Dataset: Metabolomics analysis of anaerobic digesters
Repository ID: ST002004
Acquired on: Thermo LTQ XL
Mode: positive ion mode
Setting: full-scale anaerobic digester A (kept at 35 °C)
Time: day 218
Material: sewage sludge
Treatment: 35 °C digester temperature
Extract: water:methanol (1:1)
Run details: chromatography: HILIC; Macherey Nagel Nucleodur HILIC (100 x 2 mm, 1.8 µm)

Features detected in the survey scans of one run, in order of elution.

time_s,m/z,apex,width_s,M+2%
196,140.081,7.7e3,44,-
196,96.921,9.9e3,22,-
196,207.159,8.4e3,15,-
197,286.107,9.6e3,25,-
198,166.974,1.1e4,14,-
198,235.082,9.0e3,20,-
199,253.093,1.5e5,39,-
199,377.145,3.2e4,45,-
199,388.147,1.4e4,34,-
199,311.146,1.4e4,28,-
199,327.201,9.9e3,6,-
200,60.044,2.9e5,8,-
201,269.100,8.6e3,12,-
202,291.048,4.3e4,47,-
203,203.139,1.1e4,19,-
204,164.110,1.1e5,29,-
204,274.280,8.8e3,13,-
205,88.075,2.4e5,6,-
205,59.060,2.2e5,13,-
205,81.987,2.5e4,43,-
206,268.098,1.1e4,30,-
207,274.266,8.6e3,11,-
208,60.044,3.2e5,12,-
208,64.015,3.2e5,6,-
208,287.116,5.5e4,50,-
208,112.895,7.9e3,41,-
209,74.096,4.1e4,65,-
209,81.044,8.6e3,7,-
212,59.060,2.3e5,10,-
212,344.227,4.9e4,50,-
213,365.157,8.0e3,42,-
214,88.075,2.5e5,6,-
214,195.122,1.3e4,7,-
214,359.068,9.3e3,13,-
216,378.148,8.2e3,33,-
217,64.015,3.1e5,7,-
217,111.066,2.6e4,39,-
217,330.336,1.3e4,35,-
217,254.096,1.2e4,14,-
218,64.015,2.9e5,7,-
218,114.091,1.4e4,30,-
218,179.040,1.1e4,18,-
218,126.066,9.9e3,12,-
218,99.055,8.6e3,14,-
220,88.075,2.4e5,8,-
225,64.015,3.1e5,7,-
225,225.054,5.5e4,125,-
226,60.044,3.2e5,7,-
226,111.066,2.7e4,33,-
227,276.280,1.0e4,50,-
227,207.043,7.8e3,35,-
227,164.037,7.7e3,20,-
228,59.060,2.3e5,8,-
228,187.144,8.5e3,60,-
228,82.052,7.7e3,9,-
229,64.015,4.0e5,5,-
229,168.068,7.8e3,9,-
230,164.110,1.2e5,7,-
230,274.268,1.1e4,12,-
230,286.107,9.2e3,32,-
233,64.015,3.4e5,4,-
234,286.120,8.0e3,12,-
235,274.267,9.0e3,42,-
235,287.116,6.4e4,36,-
235,274.279,1.4e4,28,-
235,79.990,7.7e3,10,-
236,717.062,9.6e3,21,-
237,60.044,2.8e5,6,-
237,137.049,1.4e4,5,-
238,269.088,3.8e5,62,-
239,88.075,2.7e5,13,-
239,59.060,2.2e5,14,-
239,136.061,1.7e5,14,-
239,164.110,1.2e5,17,-
239,242.080,3.3e4,109,-
239,177.032,2.7e4,36,-
239,288.117,9.9e3,13,-
240,307.043,4.1e4,68,-
240,114.091,1.1e4,8,-
241,96.921,1.1e4,7,-
242,64.015,4.4e5,20,-
242,242.113,2.5e4,46,-
243,60.044,3.6e5,7,-
244,88.075,2.6e5,3,-
244,195.122,1.4e4,16,-
246,142.016,5.0e4,136,-
246,284.098,1.7e4,59,-
246,715.064,8.3e3,42,-
247,59.060,2.3e5,11,-
247,244.190,5.3e4,7,-
247,111.066,2.3e4,18,-
247,226.180,1.6e4,11,-
247,372.036,9.6e3,59,-
248,60.044,3.2e5,4,-
248,152.959,1.9e4,5,-
248,141.032,8.5e3,71,-
248,141.065,8.0e3,25,-
248,64.016,7.5e3,6,-
249,286.108,1.3e4,9,-
249,274.268,9.1e3,9,-
